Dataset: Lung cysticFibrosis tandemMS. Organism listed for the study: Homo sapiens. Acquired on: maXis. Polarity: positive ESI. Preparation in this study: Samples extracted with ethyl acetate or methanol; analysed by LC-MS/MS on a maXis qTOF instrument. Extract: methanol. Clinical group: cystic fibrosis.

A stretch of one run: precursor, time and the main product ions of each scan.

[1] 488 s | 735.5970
strong (>30%): 379.280 380.284
medium (5-30%): 452.356 381.300 184.072 554.940 319.718 714.398 426.329
weak (<5%): 247.205 419.228 112.029 376.769 453.376 458.329 361.417 410.219 454.368 308.163 555.413 262.918 291.142

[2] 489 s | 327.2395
strong (>30%): 247.900 279.200 325.280 325.203 280.257 282.310 318.190 141.959 237.119 282.269 207.132 257.070 142.123 245.896 247.174 296.686 197.173 172.861 246.086 211.070 311.139 261.179

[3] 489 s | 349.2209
strong (>30%): 339.222 305.250 253.149 206.151 247.242 197.064 321.221 306.249 347.247 197.022 227.057 308.198 241.866 323.220 105.070 151.146 158.876 276.132 289.200 186.977 306.789 307.266

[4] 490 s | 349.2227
strong (>30%): 287.239 102.855 346.196 305.247 331.301 289.241 232.100 248.160 185.084 288.236 319.249 300.138 347.344 221.992 291.145 347.277 249.107 347.178 197.126 290.240 294.249 333.161

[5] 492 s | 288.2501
strong (>30%): 269.230 171.117 129.068 105.069 185.140 106.075 203.187 114.062 129.095 117.070 151.144 143.085 161.134 201.160 110.111 199.150 253.789 215.183 256.799 135.113 141.069 157.096

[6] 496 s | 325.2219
strong (>30%): 110.975 264.240 282.274 294.161 123.074 236.152 323.189 308.017 207.184 223.956 125.134 149.096 259.090 115.963 133.085 172.142 168.802 158.125 171.136 251.067 285.289 249.070

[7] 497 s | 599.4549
strong (>30%): 337.205 319.194
medium (5-30%): 338.208 320.197 321.199 339.218 320.234 596.375 224.760 343.233 458.159 222.090 267.051 278.292 336.736 467.274
weak (<5%): 239.262 360.220 530.223 597.327 139.115 161.066

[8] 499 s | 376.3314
strong (>30%): 337.166 374.296 265.246 273.076 312.333 334.157 221.021 250.089 353.178 277.098 374.230 312.126 310.136 156.172 198.250 199.164 237.008 323.274 159.122 165.973 186.901 290.029

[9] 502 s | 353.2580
strong (>30%): 351.307 147.118 225.041 250.185 179.081 181.107 153.090 159.977 194.192 237.149 102.131 230.188 301.297 350.299 270.004 331.307 305.125 351.210 133.081 221.151 129.051 288.006

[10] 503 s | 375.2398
strong (>30%): 373.295 326.286 148.909 217.069 325.313 358.349 207.894 295.838 372.286 151.026 333.266 119.081 314.210 242.780 255.087 332.703 347.232 354.919 253.070
medium (5-30%): 279.199 358.187 246.833

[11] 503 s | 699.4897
strong (>30%): 369.208
medium (5-30%): 370.214 375.227 371.168 409.303 160.969 282.282 253.073 353.235 184.072 339.245 353.264 631.195 177.789 387.224 566.161 373.219 450.293 203.109 541.168 696.448 380.700

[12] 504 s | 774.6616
strong (>30%): 184.072
medium (5-30%): 771.481 772.485 291.240 339.285 772.607 310.192 195.003 632.381 601.523 295.917 770.358 337.271 408.173 163.056 185.074 415.160 160.965 384.175 600.806 544.947 757.638
